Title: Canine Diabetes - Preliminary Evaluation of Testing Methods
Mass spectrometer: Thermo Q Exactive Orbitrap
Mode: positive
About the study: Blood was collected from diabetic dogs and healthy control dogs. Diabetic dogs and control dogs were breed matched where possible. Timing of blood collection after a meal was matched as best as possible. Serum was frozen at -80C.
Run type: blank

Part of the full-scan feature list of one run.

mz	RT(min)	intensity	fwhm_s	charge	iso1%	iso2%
229.179	11.31	9.5e4	12	-	-	-
92.503	11.31	7.4e4	1	-	-	-
83.517	11.32	1.7e5	1	-	-	-
101.926	11.32	9.5e4	2	-	-	-
97.076	11.32	2.5e5	21	-	-	-
73.532	11.32	1.3e5	2	-	-	-
111.051	11.32	6.9e4	2	-	-	-
273.253	11.33	2.2e5	14	-	-	-
259.237	11.33	1.4e5	12	-	-	-
109.101	11.33	7.1e4	18	-	-	-
91.504	11.33	4.3e5	2	-	-	-
211.169	11.33	2.3e5	16	-	-	-
193.158	11.33	1.7e5	14	-	-	-
113.035	11.33	1.8e5	19	-	-	-
83.517	11.33	1.6e5	1	-	-	-
102.064	11.33	1.1e5	3	-	-	-
154.088	11.33	9.1e4	11	-	-	-
82.537	11.34	2.4e5	1	-	-	-
175.148	11.34	8.7e4	13	-	-	-
269.191	11.34	7.2e4	13	-	-	-
84.064	11.35	4.6e5	32	-	-	-
79.018	11.35	1.5e5	2	-	-	-
102.141	11.35	1.0e5	2	-	-	-
225.195	11.35	2.8e5	2	1	16	-
89.008	11.35	2.3e5	3	-	-	-
92.522	11.36	2.8e5	2	-	-	-
73.532	11.36	1.3e5	1	-	-	-
95.044	11.37	2.7e5	4	-	-	-
102.006	11.37	2.6e5	4	-	-	-
131.552	11.37	1.2e5	65	-	-	-
175.103	11.37	9.4e4	9	-	-	-
205.614	11.37	6.8e4	3	-	-	-
313.236	11.37	6.5e4	3	-	-	-
353.229	11.37	6.5e4	2	-	-	-
183.607	11.38	8.5e4	4	-	-	-
123.545	11.38	7.6e4	6	-	-	-
91.504	11.38	4.6e5	3	-	-	-
88.076	11.38	2.8e5	125	-	-	-
331.247	11.38	2.4e5	3	1	20	-
163.093	11.38	1.7e5	2	2	18	-
84.058	11.38	7.5e4	2	-	-	-
111.051	11.38	8.5e4	1	-	-	-
82.537	11.39	2.5e5	3	-	-	-
89.008	11.39	2.5e5	1	-	-	-
102.008	11.39	2.0e5	1	-	-	-
73.532	11.39	1.6e5	4	-	-	-
181.122	11.39	8.7e4	3	-	-	-
102.061	11.39	2.9e5	21	-	-	-
79.018	11.39	1.5e5	3	-	-	-
77.999	11.39	8.7e4	8	-	-	-
92.522	11.40	2.4e5	2	-	-	-
151.005	11.40	6.8e4	1	-	-	-
89.008	11.40	2.4e5	1	-	-	-
95.044	11.41	3.3e5	4	-	-	-
376.201	11.42	2.5e5	3	1	26	-
84.058	11.42	6.9e4	2	-	-	-
89.008	11.42	2.6e5	2	-	-	-
83.517	11.42	1.8e5	1	-	-	-
166.086	11.42	7.2e4	2	-	-	-
82.537	11.43	2.3e5	1	-	-	-
82.019	11.43	1.1e5	1	-	-	-
317.195	11.43	8.9e4	2	-	-	-
90.008	11.43	8.5e4	14	-	-	-
92.503	11.43	7.4e4	6	-	-	-
171.138	11.44	2.1e5	5	-	-	-
674.504	11.44	1.5e5	4	1	49	-
84.959	11.44	9.3e4	43	-	-	-
342.101	11.44	1.1e5	2	-	-	-
83.517	11.44	1.7e5	2	-	-	-
101.925	11.45	8.1e4	3	-	-	-
424.326	11.46	3.1e5	5	1	26	-
407.299	11.46	9.0e4	5	-	-	-
82.022	11.47	4.6e5	5	-	-	-
429.282	11.47	1.2e5	5	-	-	-
82.537	11.47	2.5e5	7	-	-	-
77.999	11.47	8.8e4	7	-	-	-
172.169	11.47	8.5e4	2	-	-	-
110.988	11.47	8.3e4	9	-	-	-
102.141	11.48	8.0e4	3	-	-	-
83.517	11.48	1.6e5	2	-	-	-
73.532	11.49	1.5e5	4	-	-	-
227.163	11.49	6.9e4	3	-	-	-
183.091	11.49	1.0e5	2	-	-	-
89.008	11.50	2.8e5	3	-	-	-
83.517	11.50	1.8e5	1	-	-	-
245.174	11.50	9.4e4	2	-	-	-
79.018	11.51	1.4e5	1	-	-	-
73.532	11.52	1.2e5	2	-	-	-
151.075	11.52	3.1e5	5	1	8	-
79.018	11.52	1.3e5	2	-	-	-
195.137	11.52	7.2e4	3	-	-	-
83.517	11.53	1.7e5	2	-	-	-
97.076	11.54	2.4e5	37	1	10	-
89.008	11.54	2.5e5	2	-	-	-
197.153	11.55	1.1e5	4	-	-	-
240.195	11.55	7.7e4	2	-	-	-
169.158	11.55	3.1e5	4	1	14	-
99.014	11.55	1.5e5	17	-	-	-
262.177	11.55	1.1e5	2	-	-	-
293.108	11.55	8.8e4	2	-	-	-
111.055	11.55	7.7e4	14	-	-	-
83.517	11.56	1.7e5	4	-	-	-
77.998	11.56	1.0e5	3	-	-	-
272.221	11.56	8.8e4	2	-	-	-
88.509	11.56	9.0e4	25	-	-	-
109.101	11.56	7.0e4	14	-	-	-
102.007	11.56	2.4e5	8	-	-	-
82.022	11.58	4.7e5	4	-	-	-
73.532	11.58	1.5e5	8	-	-	-
127.112	11.58	9.2e4	7	-	-	-
102.064	11.58	8.3e4	2	-	-	-
90.008	11.58	7.2e4	6	-	-	-
89.008	11.59	2.8e5	5	-	-	-
137.132	11.59	1.2e5	3	-	-	-
82.022	11.60	4.2e5	3	-	-	-
102.063	11.61	2.0e5	1	-	-	-
83.517	11.62	1.6e5	1	-	-	-
348.274	11.63	2.2e5	3	-	-	-
169.122	11.63	1.8e5	5	1	16	-
213.600	11.63	1.3e5	3	-	-	-
214.600	11.63	1.2e5	3	-	-	-
185.100	11.64	8.1e4	3	-	-	-
82.022	11.64	4.0e5	1	-	-	-
83.517	11.64	1.6e5	2	-	-	-
255.159	11.65	7.2e4	2	-	-	-
369.193	11.65	7.0e4	4	-	-	-
211.132	11.65	6.8e4	4	-	-	-
387.166	11.65	6.6e4	4	-	-	-
82.022	11.65	4.6e5	1	-	-	-
226.127	11.65	3.0e5	4	2	28	-
95.044	11.65	2.6e5	6	-	-	-
102.006	11.65	2.5e5	11	-	-	-
92.503	11.65	8.9e4	4	-	-	-
197.625	11.65	7.8e4	3	-	-	-
185.116	11.66	1.3e5	4	-	-	-
84.058	11.66	6.7e4	4	-	-	-
225.148	11.66	1.9e5	2	1	13	-
70.012	11.67	4.7e5	3	-	-	-
89.008	11.67	2.8e5	2	-	-	-
83.517	11.68	1.9e5	2	-	-	-
73.532	11.68	1.3e5	3	-	-	-
90.008	11.69	6.9e4	5	-	-	-
83.517	11.69	1.7e5	1	-	-	-
79.018	11.70	1.3e5	9	-	-	-
89.008	11.70	3.1e5	2	-	-	-
70.012	11.71	4.7e5	3	-	-	-
155.106	11.71	1.3e5	5	-	-	-
95.044	11.72	2.4e5	18	-	-	-
73.532	11.72	1.2e5	3	-	-	-
92.503	11.72	8.5e4	4	-	-	-
82.537	11.73	2.2e5	4	-	-	-
83.517	11.73	1.7e5	4	-	-	-
88.509	11.73	8.2e4	5	-	-	-
99.014	11.74	1.6e5	14	-	-	-
89.008	11.74	3.0e5	3	-	-	-
73.532	11.74	1.2e5	1	-	-	-
102.064	11.74	1.1e5	3	-	-	-
77.999	11.74	8.8e4	10	-	-	-
113.070	11.75	7.5e4	76	-	-	-
111.055	11.75	8.8e4	11	-	-	-
91.008	11.76	1.1e5	26	-	-	-
213.148	11.77	1.6e5	2	-	-	-
92.503	11.77	9.1e4	3	-	-	-
73.532	11.78	1.2e5	1	-	-	-
108.056	11.78	8.6e4	73	-	-	-
83.517	11.78	1.5e5	1	-	-	-
217.104	11.78	7.3e4	3	-	-	-
102.141	11.78	9.1e4	3	-	-	-
92.522	11.79	2.3e5	15	-	-	-
837.256	11.79	1.4e5	2	1	42	-
101.925	11.79	8.9e4	3	-	-	-
73.532	11.80	1.2e5	2	-	-	-
102.143	11.80	6.8e4	2	-	-	-
82.022	11.80	4.4e5	7	-	-	-
79.018	11.80	1.3e5	9	-	-	-
88.509	11.80	7.7e4	2	-	-	-
82.537	11.80	2.3e5	18	-	-	-
327.216	11.80	7.1e4	2	-	-	-
299.185	11.80	6.6e4	2	-	-	-
92.503	11.82	9.3e4	1	-	-	-
73.532	11.82	1.1e5	2	-	-	-
82.019	11.82	8.2e4	5	-	-	-
89.008	11.83	2.9e5	1	-	-	-
102.061	11.83	2.3e5	50	-	-	-
70.012	11.83	4.6e5	4	-	-	-
102.007	11.83	2.3e5	8	-	-	-
185.153	11.83	1.5e5	3	-	-	-
111.055	11.83	6.8e4	7	-	-	-
92.503	11.84	1.0e5	5	-	-	-
84.064	11.85	3.4e5	6	-	-	-
99.014	11.85	1.6e5	7	-	-	-
102.141	11.85	7.2e4	4	-	-	-
209.153	11.85	1.8e5	3	1	20	-
73.532	11.85	1.2e5	1	-	-	-
110.989	11.85	1.0e5	14	-	-	-
89.008	11.86	2.9e5	2	-	-	-
88.509	11.88	8.5e4	11	-	-	-
89.008	11.88	3.0e5	2	-	-	-
214.089	11.88	3.3e5	2	-	-	-
188.061	11.88	1.8e5	2	2	20	-
